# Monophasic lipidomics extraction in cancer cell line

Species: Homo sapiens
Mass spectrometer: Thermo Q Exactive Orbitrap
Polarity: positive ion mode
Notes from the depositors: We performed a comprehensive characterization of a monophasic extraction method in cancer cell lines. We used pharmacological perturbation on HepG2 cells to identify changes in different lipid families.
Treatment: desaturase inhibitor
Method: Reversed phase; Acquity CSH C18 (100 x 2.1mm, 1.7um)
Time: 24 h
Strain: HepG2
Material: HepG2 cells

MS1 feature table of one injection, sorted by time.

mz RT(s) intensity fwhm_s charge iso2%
750.735 781 4.3e5 4 1 14
732.724 781 3.3e5 5 1 15
851.855 781 2.4e5 5 1 18
840.709 782 3.7e6 4 1 -
573.489 782 1.0e6 6 1 -
910.787 782 9.2e5 4 1 -
601.520 782 5.6e5 10 1 9
845.664 782 2.3e5 4 1 -
726.662 782 5.0e5 5 1 13
934.882 782 3.5e5 5 1 -
924.803 782 2.4e5 5 1 -
866.725 782 3.5e6 7 1 24
752.678 782 1.3e6 7 1 15
936.804 782 8.8e5 8 1 -
724.719 782 6.2e5 5 1 13
822.756 782 5.0e5 13 1 -
950.818 782 2.4e5 8 1 -
863.855 783 9.1e5 5 1 20
776.750 783 7.3e5 5 1 15
877.870 783 4.1e5 5 1 22
871.680 783 2.2e5 8 1 -
875.855 783 1.9e5 6 1 -
963.881 785 2.6e5 14 1 -
968.772 786 2.3e5 5 1 24
754.730 786 2.0e5 5 1 -
969.837 786 9.7e5 5 1 23
778.693 787 1.0e6 11 1 19
848.772 787 5.9e5 13 1 -
962.819 787 4.5e5 10 1 -
995.853 787 3.1e5 5 1 21
892.741 788 1.5e6 10 1 -
599.505 788 3.6e5 7 1 -
886.788 789 4.4e5 18 1 -
875.791 789 2.7e5 10 - -
724.683 789 2.0e5 7 1 -
912.802 793 3.0e5 18 1 -
698.667 793 2.1e5 5 1 -
950.801 795 2.7e6 4 1 25
863.692 795 2.0e6 5 1 28
949.802 795 2.0e6 4 - -
907.729 795 8.2e5 4 1 -
964.812 795 4.3e5 4 - -
922.767 795 3.6e5 4 1 20
847.680 795 2.6e5 8 1 -
1019.880 795 2.4e5 4 1 28
821.665 795 2.2e5 12 1 -
885.673 795 1.6e6 5 1 22
965.817 795 4.3e5 5 1 15
954.758 795 3.6e5 4 1 31
901.646 795 3.4e5 5 1 28
909.748 795 2.6e5 4 1 -
502.825 795 2.5e5 11 - -
382.866 796 8.7e5 12 - -
600.803 796 3.5e5 10 - -
480.844 796 2.2e5 12 - -
776.749 797 9.5e5 6 1 -
968.770 797 6.7e5 6 1 -
798.730 797 1.9e5 4 1 -
745.632 798 1.4e6 4 1 14
863.853 798 8.8e5 6 1 -
824.772 798 6.9e5 5 1 16
761.607 798 2.5e5 3 1 -
841.802 798 2.4e5 4 1 -
776.679 798 2.0e5 4 1 -
771.648 799 3.4e6 5 1 14
810.754 799 2.2e6 5 1 16
877.869 799 7.3e5 6 1 -
994.785 799 4.1e5 6 1 36
782.724 799 3.4e5 5 1 -
889.869 799 1.9e6 4 1 -
771.723 799 1.5e6 5 1 14
787.623 799 8.7e5 4 1 25
903.885 799 7.4e5 5 1 -
790.765 799 4.1e5 4 1 -
854.722 799 3.3e5 4 1 -
784.755 799 3.1e5 4 1 -
831.827 799 1.9e5 5 1 -
850.785 800 2.3e6 8 1 18
797.663 800 2.1e6 14 1 17
802.764 800 2.0e6 4 1 -
808.739 800 1.2e6 7 1 -
822.754 800 6.4e5 8 1 -
549.488 800 4.7e5 8 1 -
814.640 800 4.3e5 13 - -
521.457 800 3.9e5 9 - -
738.733 800 3.8e5 4 1 20
857.843 800 2.6e5 4 1 -
495.441 800 2.1e5 9 1 -
795.718 800 1.7e6 9 - -
835.758 800 5.8e5 11 - -
792.769 801 2.0e5 10 - -
575.504 801 5.5e6 7 1 9
880.738 801 5.5e5 4 - -
906.754 801 4.4e5 8 - -
828.780 802 2.2e5 6 1 25
706.707 802 3.4e5 5 1 -
868.738 802 4.0e6 8 1 -
842.723 802 2.0e6 13 1 -
918.754 803 8.6e5 6 1 -
547.472 803 4.7e5 8 - -
907.757 803 3.3e5 7 - -
834.755 803 9.4e5 12 - -
804.708 803 7.2e5 21 1 -
778.765 803 5.4e5 5 1 -
813.637 804 6.9e5 13 - -
796.723 804 2.8e5 9 1 -
603.534 804 3.2e5 8 1 -
894.808 804 2.5e5 9 - -
610.541 804 2.3e5 14 1 -
830.723 805 7.9e5 12 1 -
601.519 805 1.9e6 6 1 -
761.589 806 2.8e5 16 1 -
573.488 806 2.5e5 6 1 -
888.801 807 4.4e6 10 1 -
860.771 807 6.8e5 12 1 -
857.742 807 3.5e5 15 - -
367.336 807 4.3e6 5 1 3
892.795 807 2.6e5 12 1 -
918.811 808 2.3e5 9 1 -
754.693 808 2.1e6 5 1 15
970.786 809 1.4e6 4 1 30
944.770 809 1.3e6 4 1 -
824.769 809 5.0e5 5 1 20
759.648 809 3.3e5 4 1 11
997.804 809 3.1e5 5 - -
914.817 809 1.8e6 21 - -
839.652 809 5.8e5 11 1 26
823.678 810 2.2e6 11 1 -
856.739 810 5.7e5 14 - -
865.668 810 4.0e5 19 1 -
915.820 811 1.2e6 21 - -
865.869 812 1.5e6 4 1 18
778.765 812 1.3e6 4 1 15
879.884 812 9.1e5 4 1 19
873.694 813 2.1e6 4 1 -
938.816 813 1.8e6 5 1 -
952.832 813 8.0e5 5 1 -
889.668 813 5.5e5 5 1 -
910.784 813 4.1e5 5 1 -
708.722 813 3.2e5 5 1 -
899.709 813 3.0e6 6 1 -
891.885 813 2.6e6 5 1 24
804.780 813 2.5e6 5 1 17
964.832 813 1.8e6 7 1 -
905.900 813 1.5e6 5 1 20
978.848 813 7.8e5 7 1 -
936.801 813 4.7e5 7 1 -
589.519 813 2.5e5 5 1 -
826.761 813 2.1e5 5 1 -
770.706 814 3.0e6 6 1 16
683.600 814 1.4e6 5 1 12
915.683 814 7.7e5 7 1 -
727.639 814 2.4e5 5 - -
728.662 814 2.4e5 6 1 -
705.582 815 1.5e6 5 1 12
785.664 815 1.1e6 8 1 17
784.721 815 8.8e5 6 1 13
996.801 815 5.1e5 5 1 -
941.699 815 3.7e5 8 1 -
752.749 815 3.1e5 5 1 -
742.675 815 3.0e5 6 1 -
801.638 815 2.4e5 7 1 -
721.556 815 2.3e5 4 1 -
962.817 815 2.0e5 9 1 -
1022.817 816 2.1e5 4 1 38
811.679 816 1.2e6 9 1 19
990.848 816 7.8e5 10 1 -
365.320 816 4.1e5 5 1 -
1023.882 816 2.2e5 5 1 23
1004.864 817 3.4e5 10 1 -
827.653 817 2.6e5 10 1 -
360.884 817 2.3e5 12 - -
925.725 818 1.3e6 9 1 -
452.844 818 2.4e5 15 - -
474.826 818 2.4e5 12 - -
382.866 819 1.0e6 11 - -
262.907 819 7.5e5 13 - -
502.825 819 2.9e5 10 - -
480.843 819 2.8e5 8 - -
849.694 820 1.6e6 19 1 -
409.383 820 4.7e5 5 1 -
951.742 820 4.5e5 7 1 -
600.802 820 4.1e5 9 - -
1016.864 820 2.6e5 8 - -
622.784 820 2.1e5 8 - -
301.141 820 9.5e5 19 - -
837.695 820 8.8e5 10 1 17
413.266 820 3.0e5 17 1 -
853.668 821 2.0e5 10 1 24
946.785 822 2.9e6 10 1 -
863.710 822 3.1e5 8 - -
688.603 824 9.5e5 4 1 12
940.832 824 2.2e6 6 1 32
966.848 824 1.6e6 5 1 -
928.832 824 1.1e6 9 1 -
954.847 824 8.3e5 6 1 26
912.801 824 4.7e5 6 1 -
926.819 824 2.1e5 5 1 -
858.754 825 4.3e6 15 1 -
875.710 825 1.8e6 9 1 -
901.725 825 1.2e6 12 1 -
980.861 825 5.9e5 11 1 25
891.684 825 4.5e5 8 1 28
938.817 825 3.7e5 5 1 -
891.884 825 1.2e6 4 1 25
905.900 825 6.0e5 4 1 20
996.802 825 4.8e5 4 1 -
917.700 825 3.7e5 6 1 26
879.885 825 2.1e5 3 1 -
864.716 825 2.0e5 7 - -
804.781 826 1.9e6 4 1 15
998.815 826 6.3e5 9 1 -
917.899 826 5.0e5 6 1 35
708.664 826 4.5e5 4 1 -
490.498 826 3.1e5 5 1 -
792.777 826 2.6e5 3 1 -
786.771 826 2.5e5 3 1 -
908.769 827 3.7e6 5 1 -
882.753 827 2.0e6 5 1 -
603.534 827 9.0e5 8 1 10
830.797 827 8.3e5 6 1 -
577.519 827 6.7e5 11 - -
601.520 827 5.3e5 5 1 -
859.860 827 3.5e5 5 1 -
885.872 827 2.6e5 5 1 -
913.726 827 2.5e5 4 - -
682.648 827 2.4e5 5 - -
873.876 827 2.3e5 3 - -
931.918 827 2.2e5 5 1 -
773.664 828 1.7e6 5 1 19
934.786 828 1.7e6 6 1 -
852.800 828 1.6e6 4 1 18
810.753 828 4.7e5 5 1 -
516.513 828 4.2e5 5 1 -
789.637 828 3.6e5 5 - -
790.640 828 2.9e5 3 - -
794.131 828 2.5e5 7 1 -
838.784 829 5.0e6 4 1 16
815.653 829 2.4e6 7 1 21
850.782 829 1.6e6 6 1 -
837.773 829 1.2e6 7 - -
495.441 829 1.0e6 5 1 -
523.472 829 9.8e5 9 - -
549.488 829 2.0e6 9 1 -
521.456 829 1.5e6 7 1 -
919.635 829 1.0e6 7 1 21
777.702 829 2.1e5 5 - -
856.811 829 2.0e5 6 - -
841.667 830 3.0e6 9 1 21
575.503 830 1.2e6 15 1 -
547.472 830 8.0e5 9 - -
960.801 830 2.8e5 11 - -
947.660 830 2.8e5 9 - -
804.718 830 2.5e5 6 1 -
1066.612 830 2.4e5 12 - -
803.711 830 2.3e5 7 - -
916.778 830 2.2e5 4 1 -
916.763 830 2.1e5 6 - -
822.348 830 1.9e5 5 - -
799.740 830 2.6e5 4 - -
820.117 831 3.4e5 10 1 -
578.523 831 2.2e5 11 - -
827.700 831 2.1e6 11 1 -
972.801 831 1.2e6 12 1 -
732.599 831 6.3e5 5 1 18
1024.830 831 2.7e5 8 1 -
807.802 831 2.7e5 4 - -
1039.600 831 2.4e5 7 - -
945.651 832 1.4e6 10 1 -
524.475 832 4.2e5 7 - -
1065.610 832 4.2e5 11 - -
870.689 832 2.1e5 9 - -
821.638 833 3.7e5 5 - -
548.475 833 3.7e5 8 - -
844.671 833 2.1e5 9 - -
961.802 833 2.1e5 4 - -
821.806 833 4.5e5 5 - -
930.847 835 5.1e6 21 1 -
369.351 835 2.7e6 5 1 5
867.683 835 2.6e6 12 1 23
847.842 835 6.1e5 7 1 -
1091.627 835 5.6e5 6 - -
846.863 835 3.7e5 10 1 -
829.730 835 2.9e5 8 1 31
846.110 835 2.3e5 7 2 -
971.667 835 1.2e6 11 1 -
974.815 836 1.8e6 17 - -
872.858 836 5.5e5 10 1 -
573.487 836 2.4e5 8 - -
852.799 837 1.3e6 8 1 17
787.679 837 5.7e5 4 1 -
1092.628 837 2.8e5 6 - -
889.728 837 2.5e5 8 1 -
893.699 837 1.6e6 15 1 -
997.683 837 8.3e5 9 1 -
367.336 837 7.1e5 6 1 -
929.834 837 4.2e5 10 - -
520.509 837 3.1e5 34 - -
1117.642 837 2.7e5 8 1 25
973.675 837 2.4e5 10 - -
884.769 838 3.0e6 11 1 -
910.785 839 3.2e6 14 1 -
806.796 839 1.4e6 4 1 23
893.900 839 1.0e6 4 1 18
907.914 839 5.8e5 4 1 23
1077.929 839 5.0e5 6 1 31
872.840 839 3.1e5 7 - -
992.862 840 4.7e6 5 1 -
901.724 840 4.3e6 4 1 -
966.846 840 3.4e6 4 1 -
953.755 840 2.7e6 5 1 -
1006.878 840 1.8e6 5 1 -
943.714 840 1.5e6 5 1 -
980.862 840 1.5e6 4 1 -
1018.878 840 1.4e6 5 1 -
832.811 840 1.1e6 5 1 26
917.699 840 1.0e6 5 1 -
919.915 840 8.2e5 4 1 24
1051.912 840 8.1e5 6 1 25
964.830 840 7.3e5 6 1 -
969.729 840 6.4e5 5 1 29
1047.699 840 6.4e5 5 1 -
1032.894 840 5.8e5 6 1 -
933.931 840 5.4e5 5 1 28
978.847 840 3.7e5 5 1 -
1025.896 840 3.4e5 4 1 -
1021.683 840 2.8e5 4 1 -
898.876 840 2.5e5 10 - -
897.865 840 2.4e5 3 1 -
1167.658 840 2.2e5 4 1 -
1073.715 840 2.1e5 6 1 -
975.818 841 1.6e6 16 - -
990.849 841 3.2e5 6 1 -
956.764 841 2.1e5 4 - -
813.694 842 3.5e6 7 1 16
829.668 842 7.4e5 6 1 18
894.809 842 4.9e5 4 1 -
933.651 842 3.9e5 8 1 -
921.827 842 3.2e5 5 - -
868.792 842 3.2e5 3 1 -
563.503 842 2.7e5 8 - -
535.472 842 2.4e5 7 - -
839.710 843 5.1e6 8 1 19
855.683 843 9.7e5 8 1 28
962.816 843 8.8e5 14 1 -
959.666 843 5.2e5 9 1 17
578.522 843 3.3e5 7 - -
920.822 843 3.2e5 4 - -
664.603 843 3.0e5 8 - -
665.606 843 2.1e5 7 - -
603.535 844 3.6e5 8 - -
860.857 844 2.3e5 8 1 -
960.801 845 3.0e5 5 1 -
383.330 845 2.3e5 22 - -
955.847 846 2.9e6 4 - -
493.408 846 2.3e5 17 - -
956.860 846 3.7e6 8 1 -
881.699 846 6.9e5 9 1 26
865.725 847 3.5e6 9 1 20
1000.832 847 6.2e5 16 1 -
730.583 847 4.0e5 5 1 -
915.744 847 2.6e5 16 1 -
369.351 848 3.0e6 8 1 4
690.618 848 2.2e6 5 1 13
891.741 848 1.4e6 6 1 21
985.683 848 3.9e5 8 1 22
801.693 848 3.5e5 11 - -
424.363 848 2.6e5 21 - -
941.757 848 2.5e5 10 - -
713.557 848 2.0e5 4 - -
263.269 848 8.4e5 19 - -
716.634 848 6.7e5 4 1 17
365.320 848 6.1e5 4 1 -
382.865 848 5.8e5 9 - -
249.253 848 5.0e5 20 1 -
262.907 848 4.5e5 10 - -
907.715 848 2.7e5 5 1 31
281.165 848 2.3e5 22 - -
994.879 849 4.0e6 5 1 29
366.264 849 2.1e6 22 1 -
955.772 849 1.4e6 5 1 24
1020.895 849 1.0e6 7 - -
966.847 849 7.0e5 5 1 -
380.279 849 6.2e5 22 - -
1034.909 849 4.5e5 5 1 32
971.746 849 3.5e5 4 1 25
1022.903 849 3.0e5 5 - -
1143.657 849 2.0e5 5 1 -
600.802 849 2.0e5 7 - -
929.756 850 5.1e6 5 1 23
968.863 850 5.1e6 5 1 32
982.879 850 2.3e6 5 1 22
1008.894 850 1.7e6 5 1 25
478.389 850 1.6e6 47 1 7
919.715 850 1.4e6 7 1 26
945.730 850 1.2e6 5 1 26
928.825 850 7.2e5 8 - -
1023.698 850 6.6e5 5 - -
941.835 850 6.1e5 5 - -
1049.713 850 4.8e5 5 1 -
